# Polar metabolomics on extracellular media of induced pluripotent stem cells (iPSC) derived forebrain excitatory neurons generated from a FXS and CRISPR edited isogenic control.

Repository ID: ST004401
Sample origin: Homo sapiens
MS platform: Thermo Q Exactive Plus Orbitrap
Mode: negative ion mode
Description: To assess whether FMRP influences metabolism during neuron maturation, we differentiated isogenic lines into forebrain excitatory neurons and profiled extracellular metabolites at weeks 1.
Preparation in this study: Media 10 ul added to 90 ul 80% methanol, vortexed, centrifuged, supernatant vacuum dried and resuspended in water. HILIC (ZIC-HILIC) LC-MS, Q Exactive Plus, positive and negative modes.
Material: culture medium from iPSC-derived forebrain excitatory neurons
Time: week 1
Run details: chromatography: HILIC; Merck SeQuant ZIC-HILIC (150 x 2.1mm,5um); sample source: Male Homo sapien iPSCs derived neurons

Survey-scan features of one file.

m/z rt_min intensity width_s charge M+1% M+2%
114.055 11.69 8.2e5 7 - - -
80.964 11.76 3.2e5 15 - - -
89.023 11.79 5.3e5 16 - - -
166.053 11.79 4.6e5 61 - - -
130.040 11.79 3.9e5 49 - - -
114.055 11.98 1.2e6 16 - - -
240.871 12.00 3.8e5 49 - - -
116.927 12.08 5.7e5 13 - - -
118.040 12.08 4.4e5 9 - - -
136.051 12.08 3.6e5 32 - - -
80.964 12.08 3.3e5 13 - - -
76.969 12.10 3.8e5 23 - - -
90.970 12.17 3.6e5 15 - - -
114.055 12.20 8.1e5 9 - - -
116.927 12.20 7.7e5 7 - - -
132.056 12.22 9.2e5 7 - - -
91.029 12.22 4.5e5 44 - - -
118.040 12.22 3.4e5 16 - - -
126.935 12.22 3.3e5 10 - - -
130.086 12.32 2.5e6 7 - - -
116.927 12.32 9.4e5 16 - - -
89.023 12.32 5.4e5 29 - - -
136.051 12.32 3.2e5 7 - - -
114.055 12.42 8.0e5 6 - - -
90.970 12.42 3.2e5 7 - - -
89.023 12.44 4.8e5 6 - - -
76.969 12.51 4.2e5 14 - - -
132.056 12.54 8.0e5 12 - - -
89.023 12.54 6.2e5 6 - - -
91.029 12.54 4.3e5 19 - - -
126.935 12.54 3.5e5 17 - - -
80.964 12.54 3.5e5 29 - - -
136.051 12.54 3.3e5 7 - - -
154.061 12.61 7.3e5 25 1 7 4
145.097 12.63 5.2e6 16 1 7 -
114.055 12.68 1.3e6 16 - - -
89.023 12.71 5.3e5 17 - - -
114.055 12.78 8.5e5 6 - - -
116.927 12.85 1.6e6 23 - - -
90.970 12.90 3.4e5 20 - - -
132.056 12.95 7.3e5 30 - - -
121.051 12.95 3.6e5 30 - - -
130.086 13.02 2.6e6 81 - - -
94.979 13.09 1.7e6 181 - - -
83.024 13.11 5.3e5 27 - - -
136.051 13.11 3.3e5 20 1 7 -
91.029 13.14 4.0e5 39 - - -
90.970 13.14 3.2e5 4 - - -
131.082 13.16 1.3e6 23 - - -
173.104 13.19 4.9e6 23 1 6 -
80.964 13.19 3.1e5 35 - - -
114.055 13.21 8.6e5 9 - - -
90.970 13.21 3.2e5 7 - - -
195.086 13.21 3.2e5 27 - - -
89.023 13.28 5.7e5 49 - - -
80.964 13.28 3.0e5 14 - - -
76.969 13.31 3.5e5 29 - - -
136.051 13.33 3.2e5 7 - - -
107.035 13.52 1.8e6 32 - - -
132.056 13.52 8.0e5 17 1 9 -
83.024 13.52 6.8e5 19 - - -
122.035 13.52 5.9e5 9 1 4 -
91.029 13.52 5.3e5 20 - - -
136.051 13.52 4.3e5 13 - - -
134.035 13.52 4.2e5 19 - - -
121.051 13.52 4.1e5 33 - - -
92.024 13.52 3.8e5 23 - - -
90.970 13.52 3.7e5 7 - - -
133.051 13.52 3.3e5 17 - - -
90.008 13.52 3.2e5 32 - - -
108.019 13.52 3.1e5 7 - - -
159.067 13.52 3.1e5 19 1 11 -
166.053 13.62 4.2e5 80 - - -
90.970 13.65 3.7e5 13 - - -
76.969 13.69 3.3e5 54 - - -
166.053 13.84 4.4e5 13 - - -
130.086 13.86 2.4e6 7 - - -
107.035 13.86 1.5e6 10 - - -
132.056 13.86 6.2e5 10 - - -
89.023 13.86 5.2e5 10 - - -
91.029 13.86 3.8e5 9 - - -
80.964 13.86 3.2e5 39 - - -
166.053 13.94 4.5e5 12 - - -
90.970 13.94 4.3e5 6 - - -
126.935 13.94 3.2e5 6 - - -
89.023 13.96 5.5e5 13 - - -
114.055 13.98 9.4e5 6 - - -
90.970 14.03 4.1e5 10 - - -
117.928 14.08 4.2e5 12 - - -
114.055 14.23 1.1e6 9 - - -
107.035 14.27 1.6e6 32 - - -
132.056 14.27 7.2e5 9 - - -
136.051 14.27 3.3e5 13 - - -
134.035 14.27 3.3e5 41 1 7 8
117.927 14.30 5.1e5 17 - - -
91.029 14.30 4.0e5 55 - - -
126.935 14.35 3.1e5 12 - - -
132.056 14.42 6.8e5 20 - - -
90.970 14.47 3.9e5 10 - - -
117.927 14.49 5.4e5 9 - - -
90.970 14.54 4.2e5 4 - - -
114.055 14.59 1.2e6 44 - - -
126.935 14.59 3.2e5 15 - - -
117.927 14.61 5.4e5 7 - - -
89.023 14.61 5.1e5 7 - - -
117.927 14.73 5.9e5 9 - - -
89.023 14.73 5.4e5 15 - - -
132.056 14.78 5.4e5 10 - - -
130.086 14.83 2.0e6 36 - - -
117.927 14.83 5.5e5 4 - - -
126.935 14.83 3.0e5 12 - - -
166.053 14.85 4.3e5 32 - - -
107.035 14.90 1.4e6 30 - - -
117.927 14.90 5.8e5 4 - - -
91.029 14.90 3.6e5 7 - - -
90.970 14.93 4.1e5 25 - - -
132.056 14.95 5.2e5 12 - - -
117.927 15.07 6.1e5 6 - - -
107.035 15.10 1.1e6 7 - - -
90.970 15.12 4.1e5 6 - - -
89.023 15.15 5.7e5 16 - - -
117.927 15.22 6.4e5 9 - - -
126.935 15.24 3.2e5 6 - - -
136.051 15.27 3.9e5 10 - - -
89.023 15.29 5.3e5 6 - - -
90.970 15.29 4.6e5 17 - - -
80.964 15.29 3.2e5 77 - - -
117.927 15.34 6.3e5 9 - - -
117.927 15.48 6.1e5 10 - - -
166.053 15.48 4.3e5 28 - - -
107.035 15.51 1.7e6 23 - - -
122.035 15.51 5.6e5 22 - - -
136.051 15.51 3.4e5 12 - - -
90.970 15.63 4.2e5 13 - - -
117.927 15.65 5.9e5 4 - - -
89.023 15.65 5.5e5 9 - - -
132.056 15.70 7.4e5 9 - - -
136.051 15.70 3.4e5 6 - - -
130.086 15.73 1.4e6 6 - - -
117.927 15.85 5.8e5 9 - - -
90.970 15.85 3.7e5 6 - - -
166.053 15.90 3.8e5 29 - - -
89.023 15.92 5.3e5 19 - - -
136.051 15.92 3.6e5 6 1 6 -
92.024 15.92 3.2e5 38 - - -
94.979 16.04 1.4e6 35 - - -
132.056 16.04 7.5e5 9 - - -
107.035 16.09 1.5e6 38 - - -
117.927 16.11 5.8e5 15 - - -
116.071 16.16 1.0e6 13 - - -
90.970 16.26 4.4e5 6 - - -
126.935 16.28 3.2e5 12 - - -
90.970 16.36 3.9e5 6 - - -
116.071 16.38 9.9e5 9 - - -
117.927 16.43 5.8e5 7 - - -
